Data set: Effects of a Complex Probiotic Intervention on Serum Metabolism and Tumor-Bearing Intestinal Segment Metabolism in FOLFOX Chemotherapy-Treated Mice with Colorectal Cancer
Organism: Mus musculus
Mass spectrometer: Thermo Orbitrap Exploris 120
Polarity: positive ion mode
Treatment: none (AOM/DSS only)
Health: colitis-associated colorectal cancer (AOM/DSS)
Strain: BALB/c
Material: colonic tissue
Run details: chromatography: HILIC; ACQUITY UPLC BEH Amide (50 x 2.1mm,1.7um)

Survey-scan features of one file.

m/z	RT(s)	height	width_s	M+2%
89.107	256	7.6e5	25	-
146.165	256	6.6e5	21	-
299.085	256	2.9e5	6	-
376.194	256	2.7e5	6	-
107.967	256	2.3e5	23	-
432.222	256	2.1e5	3	-
319.172	256	2.0e5	13	-
136.589	256	1.8e5	6	-
314.121	257	1.0e6	6	-
276.155	257	1.4e6	4	-
340.081	257	3.9e5	4	-
167.048	257	1.6e5	38	-
428.037	258	8.0e5	7	-
450.019	258	2.7e5	6	-
122.081	259	1.2e6	33	-
324.059	259	6.6e5	6	-
200.953	259	5.2e5	5	-
219.134	259	3.9e5	6	-
110.071	259	3.8e5	32	-
346.041	259	2.7e5	6	-
255.134	259	2.7e5	8	-
223.075	259	2.4e5	24	-
216.927	259	2.2e5	6	-
176.122	259	2.1e5	31	-
234.977	259	1.8e5	4	-
204.134	260	2.5e6	6	-
574.809	260	6.1e5	4	-
346.055	260	2.7e5	6	-
266.160	260	2.2e5	6	-
248.078	260	2.1e5	6	-
225.123	260	6.5e5	7	-
539.290	260	2.6e5	4	-
313.029	260	2.2e5	6	-
219.005	260	2.1e5	6	-
172.108	260	1.6e5	9	-
388.219	261	1.6e5	4	-
364.065	262	1.4e6	7	-
291.130	262	9.4e5	4	-
386.047	262	4.9e5	7	-
134.966	262	2.1e5	22	-
